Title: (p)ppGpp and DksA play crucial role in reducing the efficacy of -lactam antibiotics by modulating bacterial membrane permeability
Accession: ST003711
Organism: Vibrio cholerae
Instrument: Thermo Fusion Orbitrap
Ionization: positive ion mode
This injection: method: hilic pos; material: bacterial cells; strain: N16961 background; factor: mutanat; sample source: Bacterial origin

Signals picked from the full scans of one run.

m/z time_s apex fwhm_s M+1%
570.536 1256 4.6e3 27 -
770.304 1256 4.1e3 11 -
182.190 1258 1.3e4 12 -
614.450 1258 4.8e3 30 -
465.144 1258 4.6e3 14 -
269.100 1260 4.6e3 23 -
132.150 1260 4.3e3 23 -
764.349 1260 4.2e3 23 -
185.165 1261 1.7e4 30 -
361.981 1261 5.1e3 35 -
153.139 1261 4.4e3 14 -
112.076 1261 4.2e3 16 -
206.154 1263 8.0e3 23 -
132.102 1263 5.3e3 39 -
212.176 1265 1.7e4 44 -
631.487 1265 6.4e3 62 -
191.118 1265 5.1e3 41 -
327.008 1265 4.8e3 11 -
808.739 1267 5.1e3 28 -
286.777 1267 4.9e3 9 -
532.533 1267 4.3e3 16 -
190.823 1268 4.6e3 51 -
706.354 1268 4.5e3 67 -
83.086 1268 4.3e3 20 -
197.873 1270 6.2e3 62 -
735.370 1270 4.6e3 64 -
464.661 1272 5.0e3 20 -
286.238 1272 4.2e3 20 -
155.154 1274 7.1e3 35 -
246.160 1274 6.8e3 32 -
192.175 1274 6.2e3 32 -
793.329 1274 4.5e3 14 -
510.567 1274 4.3e3 16 -
794.723 1276 5.4e3 28 -
752.333 1276 4.7e3 46 -
407.692 1277 5.3e3 27 -
198.160 1277 5.3e3 73 -
750.336 1277 4.3e3 12 -
629.490 1279 6.3e3 117 -
567.536 1279 6.1e3 122 -
314.799 1279 6.0e3 96 -
232.144 1279 5.7e3 34 -
99.081 1281 5.1e3 94 -
770.304 1283 6.0e3 55 -
557.554 1283 4.8e3 48 -
235.190 1283 4.6e3 27 -
822.754 1283 4.4e3 18 -
192.138 1284 1.2e4 44 -
101.107 1284 6.9e3 89 -
351.330 1284 4.4e3 37 -
698.369 1284 4.3e3 12 -
766.310 1286 6.0e3 106 -
159.113 1286 5.8e3 117 -
178.123 1288 3.1e4 58 -
400.642 1288 5.0e3 39 -
703.422 1288 5.0e3 58 -
268.104 1288 4.6e3 62 -
974.131 1288 4.2e3 21 -
123.092 1290 6.8e3 174 -
659.440 1290 6.7e3 94 -
240.866 1290 5.1e3 74 -
367.705 1290 4.2e3 14 -
390.729 1291 5.3e3 74 -
425.663 1291 5.0e3 53 -
330.949 1291 4.4e3 27 -
169.037 1293 5.4e3 73 -
342.683 1293 4.5e3 60 -
347.316 1293 4.2e3 35 -
514.561 1295 4.3e3 21 -
663.435 1297 6.2e3 98 -
538.163 1297 5.9e3 137 -
494.566 1297 5.3e3 34 -
584.474 1297 5.3e3 23 -
448.687 1297 4.5e3 25 -
184.144 1300 3.3e4 126 11
306.272 1300 4.1e3 43 -
364.342 1302 5.1e3 37 -
137.107 1302 4.7e3 23 -
964.219 1302 4.5e3 16 -
614.450 1304 5.0e3 25 -
115.087 1304 4.9e3 32 -
894.408 1304 4.3e3 25 -
320.722 1306 5.0e3 28 -
717.399 1307 5.3e3 83 -
329.765 1307 5.2e3 119 -
936.266 1307 4.9e3 30 -
649.458 1307 4.3e3 16 -
834.649 1307 4.2e3 27 -
705.419 1309 4.8e3 27 -
464.661 1309 4.8e3 39 -
968.214 1309 4.7e3 28 -
496.421 1309 4.4e3 20 -
398.673 1311 4.5e3 12 -
228.813 1311 4.3e3 62 -
190.823 1313 5.7e3 20 -
512.564 1313 5.0e3 64 -
178.134 1315 1.2e4 18 -
388.731 1315 5.3e3 105 -
169.037 1315 5.0e3 43 -
384.347 1315 4.9e3 14 -
